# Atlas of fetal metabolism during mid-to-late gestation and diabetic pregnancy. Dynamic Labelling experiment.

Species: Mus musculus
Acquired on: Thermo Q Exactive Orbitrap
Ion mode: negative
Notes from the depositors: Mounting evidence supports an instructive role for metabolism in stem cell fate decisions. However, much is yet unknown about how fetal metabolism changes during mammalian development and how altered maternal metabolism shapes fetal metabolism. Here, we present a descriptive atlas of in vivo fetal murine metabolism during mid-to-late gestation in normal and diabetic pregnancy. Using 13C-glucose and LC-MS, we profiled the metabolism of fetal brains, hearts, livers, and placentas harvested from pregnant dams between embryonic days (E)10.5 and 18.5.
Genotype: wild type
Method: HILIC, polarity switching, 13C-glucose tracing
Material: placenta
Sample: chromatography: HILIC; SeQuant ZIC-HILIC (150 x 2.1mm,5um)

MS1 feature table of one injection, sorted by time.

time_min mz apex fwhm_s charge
1.47 125.8990 1.7e4 26 -
1.47 338.8601 1.2e4 23 -
1.47 318.8756 1.1e4 23 -
1.69 299.2587 2.7e5 15 -
1.69 766.5366 2.5e5 17 -
1.69 746.5114 2.1e5 15 -
1.69 747.5157 1.6e5 18 -
1.74 370.2587 3.1e5 17 -
1.74 528.3528 3.0e5 15 -
1.74 310.3106 2.9e5 11 -
1.74 635.4618 2.9e5 11 -
1.74 424.2000 2.8e5 14 -
1.74 185.0808 2.6e5 17 -
1.74 653.4714 2.4e5 12 -
1.74 553.3845 2.3e5 11 -
1.74 454.3529 1.9e5 12 -
1.74 454.3162 1.9e5 11 -
1.74 143.0700 1.8e5 23 -
1.74 698.5558 1.7e5 11 -
1.74 213.1849 1.7e5 12 -
1.74 722.5122 1.6e5 14 -
1.74 539.3326 1.6e5 11 -
1.74 292.1911 1.3e5 15 -
1.74 336.1810 1.3e5 14 -
1.78 507.3425 3.2e5 11 -
1.78 337.2489 3.1e5 11 -
1.78 527.3688 3.1e5 8 -
1.78 337.2127 3.0e5 17 -
1.78 523.3737 3.0e5 11 -
1.78 512.3214 2.9e5 14 -
1.78 511.3373 2.8e5 17 -
1.78 368.2068 2.8e5 14 -
1.78 400.2330 2.6e5 14 -
1.78 516.3524 2.5e5 11 -
1.78 168.1017 2.4e5 20 -
1.78 173.0807 2.3e5 17 -
1.78 539.3691 2.2e5 14 -
1.78 402.2488 2.2e5 11 -
1.78 233.1536 2.2e5 14 -
1.78 523.3371 2.1e5 11 -
1.78 353.2073 2.1e5 24 -
1.78 541.3840 2.1e5 11 -
1.78 395.2544 2.0e5 11 -
1.78 352.2121 2.0e5 14 -
1.78 145.0857 2.0e5 17 -
1.78 197.1172 1.8e5 23 -
1.78 136.8904 1.7e5 14 -
1.78 894.5844 1.6e5 17 -
1.78 185.1536 1.6e5 21 -
1.78 239.0591 1.6e5 15 -
1.78 223.0276 1.5e5 11 -
1.78 113.0958 1.4e5 14 -
1.78 530.3317 1.2e5 11 -
1.83 141.0907 3.0e5 20 -
1.83 222.1126 3.0e5 20 -
1.83 183.1014 3.0e5 17 -
1.83 141.1270 2.7e5 11 -
1.83 158.0809 2.6e5 17 -
1.83 761.5434 2.6e5 11 -
1.83 180.1017 2.4e5 17 -
1.83 304.1914 2.4e5 11 -
1.83 320.1860 2.2e5 11 -
1.83 341.1962 2.1e5 20 -
1.83 152.1067 2.1e5 17 -
1.83 137.0958 2.1e5 14 -
1.83 238.1076 2.0e5 33 -
1.83 212.0919 2.0e5 8 -
1.83 167.1065 1.9e5 11 -
1.83 187.1328 1.9e5 15 -
1.83 196.0967 1.9e5 36 -
1.83 128.1067 1.8e5 17 -
1.83 127.1115 1.7e5 11 -
1.83 319.2015 1.4e5 11 -
1.83 139.0751 1.3e5 17 -
1.83 330.2275 1.2e5 15 -
1.87 371.2535 2.5e5 12 -
1.87 321.2175 2.5e5 17 -
1.87 165.0396 2.3e5 20 -
1.87 298.2016 2.3e5 11 -
1.87 154.0860 2.0e5 30 -
1.87 222.1490 1.9e5 8 -
1.87 232.1181 1.8e5 8 -
1.87 392.1838 1.7e5 15 -
1.87 203.1277 1.7e5 8 -
1.87 342.1917 1.7e5 15 -
1.87 351.2279 1.6e5 15 -
1.87 127.0751 1.3e5 22 -
1.92 345.2274 2.3e5 18 -
1.92 411.2499 2.2e5 15 -
1.92 309.2177 2.2e5 17 -
1.92 139.1115 1.9e5 21 -
1.92 109.0394 1.7e5 54 -
1.92 399.2131 1.0e5 15 -
1.97 399.2490 3.1e5 18 -
1.97 198.1489 3.0e5 21 -
1.97 397.2333 3.0e5 15 -
1.97 254.1392 3.0e5 33 -
1.97 341.2434 2.5e5 21 -
1.97 311.1971 1.6e5 13 -
1.97 413.2280 1.5e5 13 -
1.97 299.1968 1.5e5 10 -
2.02 180.1382 2.5e5 18 -
2.02 383.2181 2.0e5 22 -
2.02 387.2490 1.3e5 13 -
2.02 213.1123 1.1e5 19 -
2.02 151.0387 7.8e4 32 -
2.08 387.2119 2.5e5 10 -
2.08 213.1235 2.3e5 19 -
2.08 255.1344 2.3e5 13 -
2.08 270.1341 2.2e5 13 -
2.08 362.2540 2.0e5 10 -
2.08 227.1391 1.4e5 13 -
2.08 286.1656 1.1e5 15 -
2.08 215.0916 9.7e4 13 -
2.08 238.1269 7.5e4 16 -
2.08 254.1026 7.4e4 16 -
2.08 272.1135 6.6e4 19 -
2.08 137.9392 5.5e4 259 -
2.13 260.1497 2.9e5 9 -
2.13 272.1498 2.8e5 13 -
2.13 210.9924 2.6e5 9 -
2.13 112.9842 2.2e5 13 -
2.13 483.1148 2.0e5 13 -
2.13 327.2643 1.7e5 16 -
2.13 286.1291 1.2e5 16 -
2.13 201.0758 9.8e4 13 -
2.13 183.1207 8.7e4 19 -
2.13 227.0917 8.6e4 9 -
2.13 225.1236 6.4e4 16 -
2.13 99.0073 5.3e4 9 -
2.19 93.0330 2.2e5 16 -
2.19 225.1598 1.8e5 16 -
2.19 79.9556 1.2e5 113 -
2.19 156.0653 5.1e4 43 -
2.24 206.0457 1.3e5 155 -
2.24 377.1411 1.1e5 152 -
2.24 138.0183 5.5e4 133 -
2.24 166.0591 4.0e4 56 -
2.24 167.0525 3.1e4 84 -
2.24 97.0281 3.1e4 26 -
2.24 290.0285 2.5e4 139 -
2.24 188.9382 1.9e4 120 -
2.24 103.0387 1.8e4 16 -
2.24 272.0179 1.8e4 23 -
2.24 182.9874 1.6e4 23 -
2.29 116.9272 2.6e5 117 -
2.29 115.9193 6.4e4 174 -
2.29 144.1016 4.6e4 16 -
2.29 209.0974 3.2e4 43 -
2.29 297.0972 2.2e4 36 -
2.29 209.0896 2.0e4 113 -
2.29 240.8700 1.9e4 13 -
2.29 126.0991 1.7e4 43 -
2.34 115.0387 1.7e5 29 -
2.34 375.1559 6.4e4 49 -
2.34 126.0005 5.1e4 26 -
2.34 360.0779 2.7e4 39 -
2.34 241.0717 2.6e4 43 -
2.34 178.0167 2.6e4 13 -
2.34 378.2001 1.6e4 20 -
2.40 194.9048 2.4e5 97 -
2.40 178.0497 2.4e5 32 -
2.40 397.2000 1.0e5 49 -
2.40 171.1125 8.3e4 23 -
2.40 153.1020 6.3e4 26 -
2.40 186.1034 6.3e4 33 -
2.40 194.0482 5.2e4 26 -
2.40 248.0871 4.7e4 49 -
2.40 195.9048 4.2e4 94 -
2.40 397.1378 3.1e4 43 -
2.40 148.0424 2.8e4 32 -
2.40 134.0345 2.8e4 104 -
2.40 188.1280 2.6e4 23 -
2.40 188.1195 2.1e4 36 -
2.40 232.1544 2.0e4 20 -
2.40 305.2149 2.0e4 104 -
2.45 109.0281 9.8e4 17 -
2.45 272.8826 5.0e4 94 -
2.45 208.0601 3.7e4 32 -
2.45 132.9221 3.2e4 136 -
2.45 311.1680 3.0e4 146 -
2.45 93.0163 2.7e4 116 -
2.45 192.0491 2.4e4 29 -
2.45 253.2166 1.2e4 40 -
2.51 134.0458 3.0e5 26 1
2.51 188.0340 5.5e4 30 -
2.51 392.0305 4.5e4 143 -
2.51 224.0590 2.7e4 20 -
2.51 149.0264 2.4e4 20 -
2.51 275.1029 2.2e4 30 -
2.51 163.0608 2.0e4 107 -
2.51 261.0543 2.0e4 39 -
2.51 107.0430 1.8e4 26 -
2.56 144.0441 6.1e4 43 -
2.56 217.0165 3.4e4 13 -
2.56 187.0534 2.2e4 16 -
2.56 398.2036 1.9e4 36 -
2.56 116.0703 1.6e4 23 -
2.56 166.0436 1.5e4 110 -
2.56 186.1260 1.5e4 30 -
